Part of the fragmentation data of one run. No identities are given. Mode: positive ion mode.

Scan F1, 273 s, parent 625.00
{"peaks": [[614.344, 27], [613.341, 100], [570.198, 17], [523.273, 20], [450.312, 22], [449.310, 96], [415.101, 30], [337.210, 42], [311.183, 22], [288.146, 25], [287.175, 15], [273.168, 45], [263.212, 38], [205.093, 81], [190.074, 25], [163.123, 30], [163.034, 17], [149.023, 22], [114.092, 28], [112.112, 27], [107.050, 15], [84.081, 22]]}

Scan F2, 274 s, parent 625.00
{"peaks": [[613.341, 28], [570.198, 13], [523.273, 23], [450.313, 25], [449.310, 100], [436.279, 15], [415.101, 31], [350.241, 14], [337.210, 41], [311.184, 19], [295.239, 12], [288.145, 19], [273.168, 41], [263.212, 38], [205.091, 47], [190.074, 13], [163.123, 25], [149.024, 23], [114.092, 28], [112.113, 24], [107.050, 12], [84.081, 18]]}

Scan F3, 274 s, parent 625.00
{"peaks": [[523.273, 16], [498.307, 10], [465.268, 10], [450.313, 24], [449.310, 100], [436.278, 10], [415.101, 25], [337.210, 27], [318.207, 9], [311.183, 13], [295.238, 9], [288.145, 13], [273.168, 32], [263.212, 26], [237.196, 12], [207.067, 9], [205.085, 13], [163.123, 18], [149.024, 18], [114.092, 19], [112.112, 17], [84.081, 11]]}

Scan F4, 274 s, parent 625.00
{"peaks": [[621.382, 8], [523.272, 11], [498.305, 10], [465.268, 13], [450.312, 23], [449.310, 100], [415.101, 20], [391.231, 8], [337.210, 14], [318.207, 10], [311.183, 10], [295.238, 8], [288.146, 11], [273.168, 26], [263.212, 23], [251.213, 12], [237.197, 11], [163.123, 15], [149.023, 14], [114.091, 11], [112.112, 14], [84.081, 8]]}

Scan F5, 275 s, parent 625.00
{"peaks": [[621.383, 12], [523.273, 11], [498.306, 10], [465.269, 17], [450.313, 23], [449.310, 100], [415.101, 22], [391.230, 11], [350.241, 9], [318.207, 10], [311.183, 9], [296.147, 10], [295.239, 10], [288.145, 12], [273.167, 23], [263.212, 26], [251.213, 23], [237.197, 10], [163.123, 22], [149.023, 12], [114.091, 9], [112.112, 15]]}

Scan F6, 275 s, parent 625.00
{"peaks": [[621.383, 17], [588.410, 15], [523.273, 13], [495.277, 16], [479.247, 13], [465.269, 27], [450.312, 24], [449.310, 100], [434.276, 12], [415.101, 32], [391.230, 18], [350.242, 13], [296.147, 15], [295.239, 14], [288.145, 18], [273.168, 24], [263.213, 46], [251.213, 45], [163.123, 41], [149.023, 13], [112.113, 20], [84.082, 13]]}

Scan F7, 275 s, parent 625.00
{"peaks": [[621.383, 27], [588.410, 38], [523.273, 21], [495.277, 39], [479.245, 25], [465.268, 50], [450.312, 21], [449.310, 93], [434.276, 22], [415.100, 65], [391.230, 31], [296.148, 22], [288.145, 30], [273.167, 25], [263.212, 89], [251.212, 100], [181.134, 23], [169.134, 27], [163.123, 84], [112.112, 34], [84.081, 22], [81.045, 22]]}

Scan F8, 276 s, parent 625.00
{"peaks": [[621.383, 19], [588.410, 44], [523.273, 17], [495.278, 45], [493.259, 21], [479.247, 26], [465.268, 53], [449.310, 40], [434.276, 19], [415.101, 86], [391.230, 27], [296.148, 17], [288.145, 25], [263.213, 65], [251.213, 100], [181.134, 17], [169.134, 25], [163.123, 63], [149.023, 19], [127.041, 17], [112.113, 30], [84.082, 17]]}

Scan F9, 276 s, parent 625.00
{"peaks": [[621.384, 15], [588.410, 39], [523.275, 14], [509.290, 16], [495.278, 42], [493.260, 16], [479.247, 23], [465.268, 54], [416.104, 19], [415.101, 100], [391.231, 25], [350.241, 13], [288.145, 17], [263.213, 36], [252.216, 14], [251.212, 86], [169.134, 23], [163.123, 36], [149.023, 18], [127.041, 18], [112.113, 25], [107.050, 14]]}

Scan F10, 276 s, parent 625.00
{"peaks": [[621.384, 17], [588.409, 36], [509.292, 17], [495.278, 51], [493.261, 15], [479.246, 27], [466.271, 14], [465.267, 69], [416.104, 19], [415.100, 100], [391.230, 28], [350.241, 15], [288.146, 17], [263.212, 19], [252.215, 15], [251.212, 91], [169.134, 26], [163.123, 20], [149.023, 21], [127.040, 16], [112.112, 26], [107.050, 18]]}

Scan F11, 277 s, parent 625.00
{"peaks": [[621.384, 20], [588.409, 29], [496.281, 14], [495.277, 62], [493.258, 13], [479.246, 27], [466.271, 15], [465.267, 64], [416.104, 12], [415.100, 66], [391.231, 31], [350.242, 14], [252.215, 16], [251.212, 100], [213.091, 14], [209.123, 13], [200.071, 18], [169.134, 25], [149.023, 21], [127.043, 17], [112.112, 26], [107.050, 20]]}

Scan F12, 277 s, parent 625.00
{"peaks": [[621.384, 20], [588.409, 22], [523.272, 10], [496.282, 11], [495.278, 51], [479.246, 25], [465.267, 43], [415.101, 25], [391.231, 29], [291.207, 10], [252.215, 17], [251.212, 100], [213.092, 13], [209.125, 10], [200.071, 21], [169.134, 27], [149.024, 16], [127.046, 11], [123.092, 10], [112.113, 21], [107.050, 17], [87.055, 10]]}

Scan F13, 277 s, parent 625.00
{"peaks": [[621.384, 18], [588.410, 17], [556.218, 7], [523.273, 8], [495.278, 31], [479.247, 23], [465.268, 31], [448.279, 9], [415.101, 9], [391.231, 23], [305.100, 11], [291.207, 10], [252.215, 17], [251.212, 100], [213.091, 13], [200.071, 23], [169.134, 27], [149.024, 15], [123.092, 8], [112.113, 19], [107.050, 15], [87.055, 10]]}

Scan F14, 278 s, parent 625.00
{"peaks": [[621.383, 19], [588.410, 17], [556.219, 10], [495.277, 18], [479.247, 23], [465.267, 29], [448.279, 9], [391.230, 24], [305.101, 13], [291.208, 10], [288.145, 8], [253.227, 8], [252.216, 16], [251.213, 100], [213.092, 16], [200.071, 27], [169.134, 27], [149.024, 17], [142.123, 8], [112.113, 22], [107.049, 16], [87.055, 11]]}

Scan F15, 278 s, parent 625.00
{"peaks": [[621.383, 23], [588.409, 21], [556.218, 16], [479.246, 27], [466.272, 11], [465.267, 51], [391.230, 33], [305.100, 21], [291.207, 14], [269.081, 12], [253.227, 11], [252.215, 17], [251.212, 100], [213.091, 26], [200.071, 39], [169.133, 26], [149.024, 25], [142.123, 11], [133.087, 11], [112.113, 33], [107.049, 25], [87.055, 11]]}

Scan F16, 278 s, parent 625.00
{"peaks": [[621.384, 39], [588.409, 28], [556.218, 31], [479.246, 37], [466.271, 21], [465.268, 100], [391.230, 53], [305.100, 33], [291.207, 27], [288.146, 16], [269.081, 22], [252.215, 16], [251.212, 93], [213.091, 53], [209.128, 19], [200.071, 59], [169.134, 25], [149.024, 41], [133.086, 22], [127.051, 15], [112.112, 49], [107.050, 50]]}

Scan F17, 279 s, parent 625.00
{"peaks": [[622.386, 14], [621.383, 46], [588.409, 26], [556.219, 39], [479.246, 34], [466.272, 23], [465.267, 100], [391.231, 54], [305.100, 38], [291.207, 33], [288.145, 17], [269.082, 26], [251.212, 44], [213.092, 74], [209.128, 26], [200.071, 54], [149.024, 48], [133.086, 25], [127.052, 18], [121.030, 14], [112.112, 43], [107.049, 69]]}

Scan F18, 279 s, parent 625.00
{"peaks": [[621.384, 54], [588.410, 33], [556.218, 52], [479.247, 33], [466.272, 21], [465.267, 99], [391.230, 59], [317.194, 19], [305.100, 54], [291.207, 49], [288.145, 20], [283.061, 18], [269.082, 36], [251.212, 20], [213.091, 100], [209.128, 37], [200.071, 60], [149.024, 65], [133.087, 30], [127.051, 26], [112.113, 42], [107.050, 96]]}

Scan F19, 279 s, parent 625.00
{"peaks": [[621.383, 53], [588.410, 45], [557.222, 23], [556.218, 73], [479.247, 33], [466.273, 21], [465.267, 95], [391.231, 58], [330.207, 23], [317.194, 25], [305.100, 70], [291.207, 53], [288.145, 23], [269.082, 48], [213.091, 100], [209.128, 42], [200.071, 71], [149.024, 80], [133.086, 35], [127.051, 27], [112.112, 39], [107.050, 98]]}

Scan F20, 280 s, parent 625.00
{"peaks": [[621.383, 46], [588.409, 47], [557.221, 32], [556.218, 100], [479.247, 33], [465.267, 97], [391.230, 53], [330.207, 29], [317.194, 31], [305.100, 67], [300.196, 28], [291.207, 42], [288.145, 23], [269.081, 66], [213.092, 71], [209.128, 30], [200.071, 75], [177.110, 24], [149.024, 78], [133.086, 43], [112.112, 38], [107.050, 72]]}

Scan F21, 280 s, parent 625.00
{"peaks": [[621.384, 34], [588.410, 34], [557.222, 28], [556.219, 94], [525.288, 23], [481.260, 23], [479.247, 35], [465.267, 100], [391.231, 43], [317.194, 27], [305.100, 46], [300.197, 25], [291.207, 22], [283.061, 23], [269.081, 59], [213.091, 35], [200.071, 54], [177.108, 35], [149.024, 56], [133.087, 46], [112.113, 32], [107.050, 40]]}

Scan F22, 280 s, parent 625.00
{"peaks": [[621.383, 28], [588.408, 20], [557.221, 23], [556.218, 76], [525.288, 21], [481.259, 19], [479.247, 36], [466.271, 21], [465.267, 100], [391.230, 35], [340.178, 18], [317.194, 25], [305.100, 30], [283.061, 27], [269.081, 47], [213.092, 19], [200.071, 32], [177.106, 52], [149.024, 39], [133.086, 43], [112.112, 26], [107.050, 24]]}

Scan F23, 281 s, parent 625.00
{"peaks": [[621.384, 29], [562.394, 20], [557.221, 17], [556.218, 60], [525.288, 16], [479.247, 42], [466.270, 20], [465.267, 100], [391.230, 32], [317.194, 29], [305.100, 25], [283.060, 36], [269.081, 38], [213.091, 16], [200.071, 19], [195.113, 27], [177.104, 86], [149.024, 33], [133.086, 30], [112.112, 24], [107.050, 21], [95.024, 25]]}

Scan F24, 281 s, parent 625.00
{"peaks": [[621.383, 19], [562.394, 26], [556.219, 37], [479.247, 34], [466.271, 14], [465.267, 66], [391.230, 22], [384.235, 13], [317.194, 23], [305.100, 18], [283.061, 26], [277.192, 14], [269.082, 26], [213.091, 14], [195.113, 34], [177.103, 100], [152.062, 13], [149.024, 23], [133.086, 13], [112.112, 18], [107.049, 16], [95.024, 34]]}

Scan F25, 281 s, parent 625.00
{"peaks": [[562.394, 32], [556.219, 34], [479.247, 26], [465.267, 50], [391.231, 16], [384.235, 14], [317.194, 20], [305.101, 15], [283.061, 14], [277.191, 15], [269.081, 22], [213.092, 14], [195.113, 35], [178.106, 12], [177.103, 100], [165.070, 11], [152.062, 12], [149.024, 19], [119.050, 12], [112.112, 13], [107.050, 14], [95.024, 35]]}

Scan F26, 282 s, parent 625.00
{"peaks": [[562.394, 29], [557.221, 10], [556.218, 34], [479.246, 19], [465.267, 48], [391.231, 12], [384.235, 12], [317.194, 20], [305.100, 15], [277.192, 16], [269.081, 22], [213.092, 12], [195.113, 36], [178.106, 11], [177.103, 100], [165.070, 10], [152.062, 11], [149.024, 17], [119.049, 10], [112.113, 10], [107.049, 11], [95.024, 35]]}

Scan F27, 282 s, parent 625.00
{"peaks": [[562.394, 21], [557.222, 9], [556.218, 30], [479.246, 14], [466.270, 9], [465.267, 43], [391.230, 10], [384.235, 8], [317.194, 19], [305.100, 16], [288.145, 7], [277.191, 16], [269.081, 19], [213.092, 9], [195.113, 36], [178.106, 11], [177.103, 100], [152.062, 8], [149.024, 18], [112.112, 8], [107.050, 8], [95.024, 35]]}

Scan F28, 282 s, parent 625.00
{"peaks": [[562.394, 13], [557.221, 5], [556.218, 18], [479.246, 9], [466.271, 6], [465.267, 29], [391.230, 7], [317.194, 16], [305.100, 15], [277.191, 16], [269.082, 12], [255.184, 5], [213.091, 6], [200.071, 7], [195.113, 36], [178.106, 12], [177.103, 100], [149.024, 18], [113.035, 7], [112.112, 6], [107.050, 6], [95.025, 35]]}

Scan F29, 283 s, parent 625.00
{"peaks": [[562.394, 7], [556.218, 8], [479.247, 6], [465.267, 16], [391.231, 5], [317.194, 13], [305.100, 12], [303.168, 5], [299.173, 5], [277.192, 16], [269.082, 6], [255.184, 5], [213.092, 4], [200.071, 8], [196.117, 5], [195.113, 37], [178.106, 12], [177.103, 100], [149.024, 15], [113.035, 8], [112.112, 5], [95.024, 36]]}

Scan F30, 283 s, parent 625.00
{"peaks": [[562.394, 5], [465.267, 9], [391.230, 5], [327.087, 4], [317.194, 12], [305.100, 11], [303.169, 6], [299.173, 5], [277.192, 17], [255.183, 5], [213.091, 4], [200.144, 4], [200.071, 10], [196.117, 4], [195.113, 37], [184.112, 5], [178.106, 12], [177.103, 100], [149.024, 13], [113.035, 7], [112.112, 5], [95.024, 37]]}

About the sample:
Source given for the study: cover crops
Preparation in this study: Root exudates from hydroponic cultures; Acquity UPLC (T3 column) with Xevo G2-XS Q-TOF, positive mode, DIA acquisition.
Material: root exudate
Setting: hydroponic
Method: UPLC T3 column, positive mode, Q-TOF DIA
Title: CoverCrop RootExudates LCMS/MS DIA
